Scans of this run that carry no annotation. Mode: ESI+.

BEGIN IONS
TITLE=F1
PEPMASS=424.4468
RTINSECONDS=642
424.445 100
174.008 15
104.986 15
97.044 15
345.770 14
102.079 14
158.904 13
184.872 13
181.038 13
225.159 13
280.288 13
272.279 12
244.836 12
200.187 12
361.984 12
120.921 11
190.960 11
90.959 11
216.132 11
269.194 11
107.033 11
134.976 10
215.119 10
256.252 10
293.698 10
109.046 10
296.201 10
152.983 10
END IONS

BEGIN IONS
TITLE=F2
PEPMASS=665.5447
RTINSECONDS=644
276.115 100
204.127 45
294.126 25
202.110 15
551.319 14
248.119 14
277.117 13
121.047 13
250.135 12
266.132 11
558.374 11
174.115 9
177.113 9
495.260 8
607.382 8
662.754 7
662.457 7
147.104 7
192.126 7
156.025 6
292.194 6
295.121 6
148.061 6
111.090 5
322.695 5
144.082 5
663.464 5
135.061 5
END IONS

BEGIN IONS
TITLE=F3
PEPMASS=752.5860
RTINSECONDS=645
320.143 100
338.161 32
321.145 30
274.137 19
246.140 17
302.130 15
173.139 14
450.286 14
256.127 13
146.948 12
215.052 11
338.231 11
325.107 11
201.116 10
261.060 10
501.427 10
496.259 9
231.165 9
229.961 9
251.081 9
115.080 9
149.047 9
233.070 9
321.197 9
437.219 9
292.151 9
363.170 9
494.560 9
END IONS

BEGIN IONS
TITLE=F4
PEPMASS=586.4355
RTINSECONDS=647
474.308 100
531.372 47
418.245 42
530.373 39
419.249 37
265.172 27
191.166 24
476.312 24
475.315 19
95.066 17
283.183 15
162.100 14
299.174 14
362.179 14
216.945 13
501.924 13
586.440 13
148.969 13
177.118 13
247.166 13
248.172 13
192.168 12
196.057 12
284.202 12
477.341 12
137.116 11
229.164 11
286.139 11
END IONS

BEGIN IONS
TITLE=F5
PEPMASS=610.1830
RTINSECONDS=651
355.065 100
608.423 64
356.065 35
400.980 33
299.053 28
167.039 25
268.291 22
239.087 20
285.004 20
418.991 18
149.029 17
300.056 16
357.066 16
286.002 16
373.077 13
301.048 13
415.028 11
417.040 11
419.989 11
282.302 11
287.002 11
327.326 10
134.005 10
135.011 10
268.999 10
127.165 10
344.971 10
359.016 10
END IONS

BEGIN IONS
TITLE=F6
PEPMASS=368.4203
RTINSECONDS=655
368.419 100
324.317 19
167.053 14
95.064 12
352.020 11
365.192 11
87.959 10
160.021 10
135.101 10
161.074 10
155.093 9
174.011 9
242.998 9
96.059 9
186.870 8
313.168 8
231.126 8
313.091 7
200.067 7
226.944 7
214.208 6
331.179 6
82.926 5
312.219 4
END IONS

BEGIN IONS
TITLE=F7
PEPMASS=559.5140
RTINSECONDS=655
559.516 100
270.269 11
162.985 10
254.041 9
338.106 8
490.959 8
335.192 8
138.887 8
144.852 8
169.040 8
371.146 8
105.065 8
556.531 8
340.145 8
254.812 7
139.105 7
226.941 7
506.595 7
556.577 7
237.115 7
366.835 7
216.919 7
133.073 6
149.081 6
218.912 6
489.247 6
315.071 6
365.135 6
END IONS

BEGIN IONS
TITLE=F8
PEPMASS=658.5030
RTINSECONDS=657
225.065 100
495.269 44
180.057 29
243.084 26
658.503 24
207.058 23
601.456 21
197.072 21
226.072 20
607.390 20
549.344 16
227.078 15
240.198 14
607.468 14
107.072 14
179.060 14
325.308 14
151.059 13
327.074 13
216.083 13
383.148 13
255.110 13
153.037 12
496.565 12
297.280 12
495.360 12
655.547 12
330.915 11
END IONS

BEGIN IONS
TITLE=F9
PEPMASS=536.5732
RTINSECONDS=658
282.271 100
536.571 78
283.277 23
281.287 16
534.590 13
299.297 13
284.285 9
492.552 8
109.084 7
299.056 7
270.306 6
257.266 6
520.586 6
268.294 5
285.285 5
311.081 5
335.279 5
436.483 5
496.564 5
452.513 5
135.078 5
179.173 5
282.059 5
254.235 5
151.064 5
205.092 4
312.204 4
256.258 4
END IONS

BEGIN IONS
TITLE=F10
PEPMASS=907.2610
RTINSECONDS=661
355.065 100
429.089 95
299.055 81
430.086 43
239.086 43
357.063 41
281.041 31
415.032 30
301.051 30
300.052 30
184.059 29
356.062 26
417.033 25
359.023 24
448.090 24
373.070 24
240.085 23
418.989 22
490.038 22
295.107 21
221.072 20
296.129 18
432.106 18
225.031 17
268.966 17
419.989 17
241.119 16
313.129 16
END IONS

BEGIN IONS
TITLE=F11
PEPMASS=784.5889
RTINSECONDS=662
279.077 100
297.091 58
124.072 32
280.082 31
353.154 24
563.221 18
117.078 17
298.098 16
235.091 15
164.106 15
233.067 15
409.219 15
174.980 14
227.192 14
125.070 14
205.103 13
783.017 13
263.226 13
282.088 12
173.010 12
354.160 12
283.687 11
228.194 11
321.097 11
117.979 11
336.131 11
466.288 11
319.202 11
END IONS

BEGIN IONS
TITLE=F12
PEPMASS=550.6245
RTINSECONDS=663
550.625 100
548.573 28
298.295 15
508.539 15
494.560 11
130.149 11
298.330 11
464.513 11
109.052 10
205.191 10
181.038 10
295.104 10
548.381 10
521.518 9
509.543 9
256.262 9
238.237 9
535.588 9
123.104 8
441.782 8
223.061 8
270.269 8
521.595 8
80.889 7
109.083 7
547.506 7
99.100 7
173.118 7
END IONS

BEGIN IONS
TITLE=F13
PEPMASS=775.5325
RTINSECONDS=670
775.533 100
110.054 54
285.091 35
772.572 27
267.078 23
115.071 20
116.052 20
113.053 19
111.076 17
663.404 16
773.574 13
551.319 13
114.041 13
308.077 12
258.100 12
203.075 12
286.095 11
221.073 11
166.083 11
157.107 11
391.276 11
342.163 11
251.125 11
86.885 10
663.472 10
267.111 10
311.207 10
771.495 10
END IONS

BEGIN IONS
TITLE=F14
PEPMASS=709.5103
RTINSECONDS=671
607.391 100
663.452 81
551.326 56
552.325 42
495.267 41
608.398 40
664.460 35
609.399 20
665.456 17
137.093 13
217.133 12
435.312 12
218.917 12
277.162 12
284.176 12
551.386 12
640.878 12
665.496 12
145.050 12
290.904 12
109.085 11
497.268 11
245.106 11
369.290 11
215.128 11
317.860 11
311.874 10
439.193 10
END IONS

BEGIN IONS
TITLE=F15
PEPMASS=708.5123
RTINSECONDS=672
607.392 100
551.326 79
495.261 61
608.393 61
552.328 59
496.263 37
663.450 36
704.522 32
665.456 20
664.459 16
609.394 15
664.519 15
705.517 15
322.156 15
434.285 14
194.111 13
118.083 13
342.754 13
175.033 12
323.164 12
155.167 12
551.267 12
155.098 11
396.978 11
439.200 11
549.984 11
305.153 11
331.201 11
END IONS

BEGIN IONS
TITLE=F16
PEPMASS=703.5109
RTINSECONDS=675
703.511 100
592.386 15
591.384 13
434.286 11
685.436 10
304.151 8
286.134 7
551.324 7
322.157 7
686.443 7
190.118 6
479.258 6
687.442 5
132.979 5
218.912 5
574.405 5
701.497 5
216.908 5
226.941 5
281.131 5
108.070 5
350.149 5
217.136 4
325.214 4
206.883 4
701.410 4
248.959 4
495.254 4
END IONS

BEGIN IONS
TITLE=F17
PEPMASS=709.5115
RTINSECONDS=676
551.329 100
607.387 82
663.452 77
608.391 37
495.260 25
664.452 22
439.203 19
706.525 18
707.496 17
705.511 16
496.265 15
335.181 15
594.401 15
552.324 13
180.132 13
311.278 12
439.874 11
162.032 11
434.288 11
152.055 10
299.161 10
551.396 10
161.009 10
309.268 10
413.741 10
218.124 9
226.934 9
233.191 9
END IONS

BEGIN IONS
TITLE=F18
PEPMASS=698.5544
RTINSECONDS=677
253.063 100
181.037 43
209.072 32
327.134 31
163.063 24
207.055 21
309.126 17
522.580 12
189.045 11
254.069 10
591.392 10
271.071 10
236.055 9
210.071 9
439.267 8
494.562 7
664.452 7
164.065 7
347.740 7
607.423 7
191.057 7
97.083 7
216.913 7
311.181 7
163.107 7
645.385 7
259.168 7
355.060 7
END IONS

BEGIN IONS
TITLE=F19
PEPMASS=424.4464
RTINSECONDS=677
424.447 100
200.190 19
256.253 14
228.221 12
91.037 9
46.028 9
161.014 9
162.989 9
135.101 9
325.322 9
279.062 8
318.194 8
258.874 8
222.942 8
90.959 8
210.219 8
326.335 7
140.895 7
226.126 7
284.292 7
186.213 7
359.236 7
100.096 7
107.031 7
144.118 6
184.874 6
226.073 6
295.308 6
END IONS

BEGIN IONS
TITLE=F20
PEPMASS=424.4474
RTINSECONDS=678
424.447 100
200.190 17
256.253 14
88.056 13
228.224 12
201.196 10
285.290 9
116.093 8
290.925 8
157.941 8
332.881 8
111.073 8
80.928 7
152.986 7
312.327 7
242.279 7
253.139 7
293.126 7
134.987 7
345.172 6
85.085 6
162.965 6
180.161 6
196.857 6
389.089 6
172.167 6
334.282 6
342.992 6
END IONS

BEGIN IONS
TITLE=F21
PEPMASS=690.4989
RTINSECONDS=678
687.441 100
690.497 63
686.435 44
577.370 39
688.444 37
242.063 16
578.377 15
494.565 12
241.062 10
323.299 10
253.100 9
465.241 9
315.289 8
269.135 8
195.052 7
223.049 7
87.029 6
221.032 6
194.188 6
286.126 6
467.371 6
169.050 6
437.135 6
551.383 6
331.833 6
447.248 6
283.258 6
200.948 6
END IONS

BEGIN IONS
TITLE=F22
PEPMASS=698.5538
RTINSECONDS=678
253.063 100
181.038 48
209.071 30
235.049 25
327.143 17
309.127 14
254.064 13
191.061 13
163.065 13
310.134 12
226.938 12
207.053 11
325.193 10
161.049 10
153.043 10
181.073 9
183.238 9
179.053 9
328.144 8
225.061 8
272.076 7
95.043 7
255.068 7
272.105 7
177.079 7
560.523 7
175.124 7
386.944 7
END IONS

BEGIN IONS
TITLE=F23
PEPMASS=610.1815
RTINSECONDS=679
355.065 100
239.087 69
285.003 58
356.065 44
299.056 39
418.988 36
357.063 23
221.072 21
240.087 19
415.035 17
300.056 15
358.069 15
313.102 14
268.295 14
373.078 13
281.045 12
420.980 12
327.333 11
167.045 10
400.980 10
110.047 10
344.977 10
221.135 9
577.108 9
416.034 9
162.982 9
181.040 9
299.298 9
END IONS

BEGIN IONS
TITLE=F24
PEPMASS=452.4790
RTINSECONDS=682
452.478 100
228.223 11
256.252 6
200.191 5
450.364 3
229.223 3
81.052 3
217.080 3
312.324 3
88.056 3
114.073 3
128.936 3
103.992 3
223.111 3
228.161 3
97.083 3
326.332 3
101.043 3
278.345 3
137.114 3
252.867 3
102.074 3
168.026 3
284.290 3
315.155 3
147.996 2
189.105 2
389.698 2
END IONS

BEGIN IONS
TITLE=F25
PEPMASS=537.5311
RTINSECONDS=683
282.273 100
283.276 31
299.297 24
256.258 16
492.540 16
493.557 16
281.284 15
535.586 14
534.557 14
514.081 12
140.963 12
311.331 11
242.242 11
134.003 11
184.881 11
269.289 11
455.462 10
226.941 10
242.273 10
155.951 10
395.025 10
81.050 10
95.068 10
270.306 10
285.354 10
519.613 10
333.131 9
216.913 9
END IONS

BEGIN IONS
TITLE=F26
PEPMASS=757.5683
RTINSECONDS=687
757.567 100
216.910 17
226.943 17
495.254 15
645.439 12
664.458 11
134.990 11
97.057 11
691.510 10
258.947 10
382.883 9
204.068 9
554.327 9
608.384 9
208.881 9
101.053 9
158.952 9
605.323 8
685.425 8
132.088 8
495.324 8
646.438 8
692.522 8
175.120 8
176.050 8
562.539 8
465.344 7
607.395 7
END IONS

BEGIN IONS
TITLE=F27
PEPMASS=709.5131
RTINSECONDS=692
607.387 100
495.261 90
551.324 71
663.455 69
608.389 41
552.324 39
705.518 30
496.268 28
706.523 22
664.454 21
335.187 15
665.460 11
109.050 11
446.696 10
418.993 10
522.601 10
463.292 9
133.068 9
262.935 9
292.197 9
707.520 9
423.841 9
184.876 9
233.908 9
447.238 9
552.133 9
609.397 9
279.071 9
END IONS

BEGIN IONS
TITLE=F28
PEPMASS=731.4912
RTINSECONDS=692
687.443 100
686.435 85
687.525 24
729.480 18
307.117 16
114.962 15
440.912 15
98.900 15
393.107 15
380.025 15
728.024 15
310.275 14
230.974 13
329.137 13
685.435 13
200.882 13
205.188 13
168.100 12
688.441 12
168.026 12
563.236 12
663.452 12
113.087 12
132.974 12
292.292 12
403.849 12
618.481 12
666.446 12
END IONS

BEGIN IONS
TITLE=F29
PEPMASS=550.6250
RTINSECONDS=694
550.623 100
494.561 39
534.561 30
535.556 26
270.305 25
548.585 24
495.566 16
464.520 15
256.252 14
485.117 14
459.339 14
361.300 14
516.043 14
481.573 13
124.039 13
227.174 13
254.275 13
362.840 13
188.087 13
268.288 13
285.263 12
111.098 12
547.357 12
85.080 12
294.998 12
490.280 12
510.548 12
525.570 12
END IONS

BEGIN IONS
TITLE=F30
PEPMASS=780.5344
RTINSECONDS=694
297.090 100
279.079 87
353.154 46
336.139 33
607.396 24
207.090 16
235.085 16
290.132 15
551.328 15
354.154 13
409.228 12
392.202 12
288.938 12
664.444 12
246.140 12
663.453 11
251.084 10
346.192 10
244.129 9
247.139 9
261.068 9
334.120 8
318.123 8
552.337 8
393.203 7
289.137 7
495.298 7
272.115 7
END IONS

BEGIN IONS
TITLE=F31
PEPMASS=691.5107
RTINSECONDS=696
691.512 100
689.498 80
577.373 23
687.440 20
688.440 19
578.375 15
465.246 13
551.326 9
579.384 7
607.388 7
689.591 6
580.396 6
90.959 6
87.026 6
241.084 6
373.862 6
404.365 5
214.915 5
656.549 5
350.883 5
352.900 5
256.102 5
523.908 5
134.987 5
198.066 5
399.236 5
421.271 5
311.288 5
END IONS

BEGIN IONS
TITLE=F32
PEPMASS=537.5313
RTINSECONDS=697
282.272 100
283.278 37
281.287 27
299.298 26
300.303 17
492.551 16
284.289 16
534.558 12
216.911 11
256.249 9
217.090 8
162.985 8
209.008 7
175.957 7
285.290 7
535.649 7
522.544 7
110.089 7
282.802 7
85.045 7
355.182 7
299.044 6
434.276 6
311.295 6
329.246 6
177.100 6
254.263 6
401.408 6
END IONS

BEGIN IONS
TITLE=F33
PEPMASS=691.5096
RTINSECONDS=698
689.494 100
691.510 75
577.371 21
579.386 17
578.371 15
688.444 13
216.910 13
242.065 9
309.271 9
687.442 9
580.395 7
465.237 7
432.823 7
281.241 6
226.943 6
299.119 6
336.310 6
401.224 6
411.177 6
218.906 6
574.106 6
184.872 5
392.335 5
689.787 5
117.076 5
243.087 5
208.089 5
348.882 5
END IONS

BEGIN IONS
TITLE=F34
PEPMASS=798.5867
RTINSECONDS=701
798.584 100
226.944 22
574.338 15
348.138 15
125.080 13
686.480 13
218.906 13
686.441 13
355.939 12
116.052 12
381.213 12
494.365 11
664.447 11
136.076 11
206.878 11
357.765 11
373.935 11
685.441 11
737.544 11
253.061 10
173.102 10
216.919 10
168.026 10
645.542 10
134.053 10
254.945 10
497.122 10
181.038 10
END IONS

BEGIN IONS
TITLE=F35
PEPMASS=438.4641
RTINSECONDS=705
438.464 100
214.209 23
200.189 12
102.071 10
242.240 10
297.085 9
201.075 7
82.926 7
103.078 7
228.225 7
164.994 6
190.008 6
284.280 6
177.154 6
312.321 6
349.150 6
184.165 6
254.809 6
271.275 6
134.988 6
156.100 6
226.246 6
215.216 6
241.068 5
147.005 5
257.102 5
213.998 5
217.031 5
END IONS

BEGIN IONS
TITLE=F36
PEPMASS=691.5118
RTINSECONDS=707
688.443 100
687.436 42
689.488 19
607.386 17
226.943 16
218.908 12
495.252 11
664.451 9
551.326 9
226.132 8
80.931 8
216.916 8
291.867 8
505.985 7
134.987 7
298.971 7
287.984 7
495.565 7
515.356 7
653.393 7
691.517 7
408.297 7
605.077 7
438.885 7
298.995 7
319.901 7
369.370 7
387.334 7
END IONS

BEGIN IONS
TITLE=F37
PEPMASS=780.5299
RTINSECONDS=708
297.090 100
279.079 71
663.457 57
607.388 49
552.333 47
115.070 39
124.071 38
551.324 36
465.274 34
118.107 32
123.076 31
409.219 30
353.154 25
251.088 25
235.107 24
186.109 21
332.300 20
336.141 20
666.456 19
117.051 19
320.381 19
122.060 18
117.077 18
226.952 18
495.272 18
118.074 18
657.623 18
115.107 17
END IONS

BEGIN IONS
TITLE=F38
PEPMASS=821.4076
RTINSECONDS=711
685.434 100
686.433 26
155.083 26
159.075 22
244.155 18
154.082 16
605.479 15
162.098 15
817.566 15
161.059 15
761.533 15
164.071 15
134.053 14
160.077 14
155.115 14
703.513 14
592.915 14
610.405 14
687.544 14
158.141 14
686.533 13
703.650 13
142.070 13
158.951 13
687.442 13
326.883 13
158.053 12
163.084 12
END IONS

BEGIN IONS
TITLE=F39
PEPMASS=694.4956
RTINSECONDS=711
253.062 100
181.039 51
209.071 34
607.389 27
309.126 26
327.136 14
235.051 14
551.328 13
207.056 13
191.059 12
495.264 12
181.073 10
663.463 8
208.054 8
226.941 8
552.334 7
123.961 7
161.050 6
497.339 6
175.129 6
210.066 6
504.015 6
179.812 6
182.042 5
113.115 5
255.221 5
145.045 5
408.304 5
END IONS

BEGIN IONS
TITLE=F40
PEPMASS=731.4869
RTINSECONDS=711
686.439 100
687.440 65
685.425 31
688.445 27
216.911 18
397.359 15
439.144 14
169.182 13
309.271 13
191.108 13
283.245 13
685.472 13
651.530 12
103.990 12
234.023 12
686.515 12
451.456 12
445.818 11
350.927 11
590.415 11
95.068 11
119.926 11
549.507 11
430.922 11
495.257 11
618.521 11
260.941 11
242.842 10
END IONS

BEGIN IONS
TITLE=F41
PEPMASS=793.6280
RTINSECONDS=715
348.139 100
790.553 52
404.204 49
349.142 36
789.556 35
330.129 35
181.038 28
258.141 26
663.450 25
551.328 24
422.210 24
279.079 24
302.132 22
226.941 22
133.057 21
297.093 18
405.216 18
608.374 18
259.153 17
216.914 16
298.117 16
131.078 16
309.314 15
607.388 14
134.057 14
184.092 14
274.133 13
177.108 13
END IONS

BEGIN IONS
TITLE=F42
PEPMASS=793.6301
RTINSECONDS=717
348.140 100
790.558 56
607.393 39
133.059 31
302.137 31
181.037 30
349.148 30
422.213 28
789.551 27
664.464 24
130.080 24
304.148 23
534.341 22
330.131 22
405.220 21
279.078 20
132.086 20
320.143 20
551.331 19
350.138 18
182.049 17
159.128 16
116.054 16
277.143 15
404.205 15
187.066 15
155.083 14
127.070 14
END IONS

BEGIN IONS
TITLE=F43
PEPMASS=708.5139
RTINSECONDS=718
705.518 100
704.516 62
706.518 20
607.389 17
216.913 12
663.448 12
592.387 12
495.271 10
551.328 8
593.397 8
664.454 7
608.395 6
80.928 5
705.423 5
536.322 5
479.258 5
162.983 4
134.003 4
189.981 4
608.434 4
263.198 4
297.095 4
190.012 4
320.856 4
345.021 4
445.077 4
677.605 4
289.178 4
END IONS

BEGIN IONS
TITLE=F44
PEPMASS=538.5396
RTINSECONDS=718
536.576 100
299.300 75
282.272 71
216.911 38
300.305 22
281.288 21
177.102 19
281.345 16
226.940 14
492.549 14
493.557 13
256.255 13
85.086 11
283.169 11
503.553 11
508.589 10
518.563 10
138.889 10
208.884 10
257.264 9
285.290 9
413.054 9
454.504 9
243.947 9
263.143 9
336.861 9
436.482 9
148.020 9
END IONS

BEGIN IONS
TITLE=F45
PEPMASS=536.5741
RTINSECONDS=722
536.577 100
299.298 53
282.272 29
281.286 18
216.912 18
283.271 15
534.569 15
492.543 12
206.880 11
520.539 11
162.982 11
300.303 10
213.088 9
337.094 9
195.960 8
243.069 8
270.315 8
165.152 8
370.893 8
482.551 8
204.966 8
231.933 8
137.119 8
392.823 8
526.774 8
312.025 8
350.946 8
158.008 7
END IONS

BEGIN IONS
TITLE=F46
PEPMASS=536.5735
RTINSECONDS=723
536.574 100
282.272 78
281.289 20
299.300 18
534.562 17
283.276 12
284.288 11
254.238 10
310.299 9
83.040 9
133.068 9
293.035 8
403.231 8
511.093 8
163.041 8
230.241 8
268.290 8
175.064 8
269.289 8
282.226 8
360.323 7
109.083 7
296.324 7
283.332 7
232.206 7
299.333 7
274.021 7
200.951 7
END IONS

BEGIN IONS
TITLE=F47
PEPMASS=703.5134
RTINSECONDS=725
703.513 100
685.442 29
591.390 19
495.259 14
686.438 14
551.326 9
701.411 9
304.151 7
344.871 7
253.062 6
591.462 6
236.053 6
479.256 6
607.396 6
170.954 5
477.314 5
146.101 5
312.958 5
592.385 5
117.078 5
337.271 5
286.952 5
463.380 4
535.329 4
572.362 4
175.124 4
210.045 4
167.087 4
END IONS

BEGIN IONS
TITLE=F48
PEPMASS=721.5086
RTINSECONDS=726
685.438 100
607.395 65
495.266 52
663.453 47
551.330 41
608.387 29
664.461 23
203.115 16
721.517 13
439.206 11
551.403 11
233.025 10
703.441 9
255.232 9
496.270 9
552.341 8
608.635 8
685.526 8
496.322 8
714.191 8
313.190 8
503.960 8
118.085 8
157.065 8
283.254 7
349.824 7
407.803 7
200.115 7
END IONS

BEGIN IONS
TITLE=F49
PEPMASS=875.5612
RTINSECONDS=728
213.104 100
216.914 43
217.096 32
209.093 31
213.136 26
212.112 22
216.111 20
214.109 17
151.065 17
208.101 17
210.097 17
211.090 16
208.105 16
117.074 16
687.410 15
703.514 15
143.889 15
323.940 15
316.841 14
212.071 14
215.117 14
217.133 14
556.835 14
165.919 14
209.127 14
802.608 13
390.794 13
274.162 13
END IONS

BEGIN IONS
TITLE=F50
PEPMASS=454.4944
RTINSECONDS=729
454.497 100
452.481 92
226.244 25
200.194 19
201.190 18
254.279 16
211.218 15
258.270 15
88.062 14
324.357 14
140.127 13
230.236 13
226.947 13
80.930 12
82.925 12
212.237 12
207.227 12
158.146 11
325.358 11
216.915 11
95.068 10
284.284 10
296.201 10
362.049 10
228.220 10
156.132 9
345.202 9
346.315 9
END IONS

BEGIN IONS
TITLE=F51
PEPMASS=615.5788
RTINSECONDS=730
615.577 100
89.041 4
191.131 4
559.502 4
412.844 4
137.044 4
223.070 4
586.356 4
200.938 4
285.811 4
162.988 3
281.165 3
169.141 3
282.170 3
217.148 3
239.094 3
365.150 3
129.078 3
365.883 3
297.269 3
479.334 3
189.154 3
190.014 3
495.546 3
601.627 3
158.949 3
315.187 3
373.155 3
END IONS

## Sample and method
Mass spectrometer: maXis
Method: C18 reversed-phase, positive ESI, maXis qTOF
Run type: blank
Project: Cross Sectional CF Sputum Samples
Keywords: cystic fibrosis, sputum
